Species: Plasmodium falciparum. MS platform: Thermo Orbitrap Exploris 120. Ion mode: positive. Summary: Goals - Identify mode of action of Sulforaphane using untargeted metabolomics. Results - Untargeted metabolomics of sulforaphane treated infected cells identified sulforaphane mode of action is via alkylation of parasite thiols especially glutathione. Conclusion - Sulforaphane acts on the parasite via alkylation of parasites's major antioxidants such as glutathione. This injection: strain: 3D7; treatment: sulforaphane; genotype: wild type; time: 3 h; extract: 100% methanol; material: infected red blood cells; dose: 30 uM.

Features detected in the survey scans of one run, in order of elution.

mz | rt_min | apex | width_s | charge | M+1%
104.071 | 16.45 | 1.1e6 | 7 | - | -
118.086 | 16.47 | 2.3e6 | 6 | - | -
171.113 | 16.47 | 1.9e6 | 15 | - | -
88.076 | 16.47 | 1.1e6 | 31 | - | -
72.081 | 16.48 | 1.0e6 | 10 | 1 | 6
460.338 | 16.51 | 2.8e5 | 101 | 1 | 26
375.240 | 16.53 | 2.4e5 | 150 | - | -
245.186 | 16.54 | 3.4e5 | 104 | - | -
102.055 | 16.57 | 9.0e5 | 12 | - | -
175.114 | 16.57 | 4.7e5 | 7 | - | -
184.073 | 16.62 | 4.0e5 | 68 | - | -
123.055 | 16.63 | 1.5e6 | 68 | - | -
72.081 | 16.63 | 1.2e6 | 9 | - | -
116.071 | 16.63 | 7.8e5 | 22 | - | -
158.092 | 16.63 | 4.8e5 | 18 | - | -
130.097 | 16.63 | 4.6e5 | 20 | - | -
157.108 | 16.63 | 2.3e5 | 18 | - | -
202.078 | 16.65 | 1.2e6 | 19 | - | -
176.116 | 16.65 | 1.1e6 | 20 | 1 | 8
462.205 | 16.65 | 5.8e5 | 21 | - | -
197.101 | 16.65 | 2.9e5 | 18 | - | -
70.065 | 16.65 | 2.4e5 | 14 | - | -
212.089 | 16.67 | 5.9e5 | 28 | - | -
349.231 | 16.67 | 4.5e5 | 10 | 1 | 16
145.133 | 16.68 | 3.3e5 | 121 | - | -
175.125 | 16.68 | 2.5e5 | 17 | - | -
597.295 | 16.70 | 2.5e5 | 21 | - | -
171.113 | 16.71 | 2.1e6 | 17 | - | -
166.089 | 16.71 | 1.9e6 | 12 | - | -
104.071 | 16.71 | 1.2e6 | 9 | - | -
88.076 | 16.71 | 1.1e6 | 15 | - | -
100.112 | 16.71 | 6.0e5 | 29 | - | -
175.114 | 16.71 | 6.0e5 | 14 | - | -
87.092 | 16.71 | 3.4e5 | 100 | - | -
419.295 | 16.71 | 3.0e5 | 81 | 1 | 23
102.055 | 16.76 | 9.8e5 | 11 | - | -
175.123 | 16.76 | 5.7e5 | 16 | - | -
168.069 | 16.76 | 5.1e5 | 4 | - | -
72.081 | 16.80 | 1.1e6 | 6 | - | -
241.155 | 16.80 | 4.4e5 | 109 | - | -
171.113 | 16.83 | 2.2e6 | 4 | - | -
102.055 | 16.87 | 1.1e6 | 8 | - | -
166.089 | 16.88 | 1.5e6 | 5 | - | -
301.179 | 16.90 | 3.3e5 | 46 | - | -
171.113 | 16.91 | 2.2e6 | 5 | - | -
146.081 | 16.91 | 2.6e5 | 118 | - | -
102.055 | 16.94 | 1.2e6 | 5 | - | -
72.081 | 16.94 | 1.1e6 | 9 | - | -
166.089 | 16.99 | 1.6e6 | 11 | - | -
123.055 | 17.00 | 1.5e6 | 28 | - | -
104.071 | 17.02 | 1.2e6 | 19 | - | -
128.071 | 17.02 | 7.9e5 | 197 | - | -
212.089 | 17.05 | 7.2e5 | 40 | - | -
178.035 | 17.05 | 5.7e5 | 101 | - | -
88.076 | 17.07 | 1.0e6 | 13 | - | -
284.197 | 17.07 | 4.8e5 | 72 | - | -
72.081 | 17.08 | 1.1e6 | 6 | - | -
122.081 | 17.08 | 7.9e5 | 44 | - | -
74.060 | 17.08 | 5.0e5 | 124 | - | -
172.116 | 17.10 | 2.5e5 | 90 | - | -
166.089 | 17.16 | 1.5e6 | 19 | - | -
72.081 | 17.16 | 1.1e6 | 7 | - | -
88.076 | 17.16 | 9.6e5 | 3 | - | -
333.169 | 17.17 | 2.8e5 | 23 | - | -
111.055 | 17.17 | 2.5e5 | 126 | - | -
212.090 | 17.20 | 7.9e5 | 8 | - | -
175.119 | 17.24 | 2.2e6 | 8 | - | -
88.076 | 17.24 | 9.6e5 | 6 | - | -
212.102 | 17.24 | 9.1e5 | 76 | - | -
194.084 | 17.25 | 4.9e5 | 63 | - | -
212.088 | 17.27 | 8.9e5 | 18 | - | -
239.139 | 17.27 | 6.8e5 | 117 | - | -
86.060 | 17.28 | 3.0e5 | 120 | - | -
171.113 | 17.30 | 2.3e6 | 8 | - | -
102.055 | 17.30 | 1.5e6 | 7 | - | -
214.099 | 17.30 | 8.0e5 | 77 | - | -
76.076 | 17.30 | 5.7e5 | 61 | - | -
100.039 | 17.30 | 2.5e5 | 89 | - | -
72.081 | 17.31 | 1.1e6 | 10 | - | -
186.124 | 17.31 | 4.3e5 | 102 | - | -
212.089 | 17.36 | 8.6e5 | 9 | - | -
333.151 | 17.36 | 2.3e5 | 53 | - | -
299.712 | 17.37 | 2.3e5 | 44 | - | -
289.093 | 17.39 | 4.0e5 | 100 | - | -
72.081 | 17.47 | 1.1e6 | 22 | - | -
472.358 | 17.47 | 2.5e5 | 60 | - | -
212.100 | 17.50 | 7.4e5 | 24 | - | -
271.144 | 17.51 | 2.4e5 | 55 | - | -
257.153 | 17.53 | 1.3e6 | 66 | 1 | 11
74.060 | 17.54 | 5.8e5 | 47 | - | -
194.084 | 17.54 | 5.1e5 | 22 | - | -
123.055 | 17.56 | 1.5e6 | 44 | - | -
88.076 | 17.56 | 9.9e5 | 41 | - | -
97.076 | 17.56 | 2.7e5 | 109 | - | -
234.077 | 17.64 | 1.5e6 | 55 | 1 | 9
250.051 | 17.64 | 8.6e5 | 43 | 1 | 8
238.099 | 17.64 | 4.5e5 | 218 | - | -
215.094 | 17.64 | 3.7e5 | 73 | - | -
307.212 | 17.67 | 9.0e5 | 19 | 2 | 29
212.089 | 17.67 | 8.6e5 | 18 | - | -
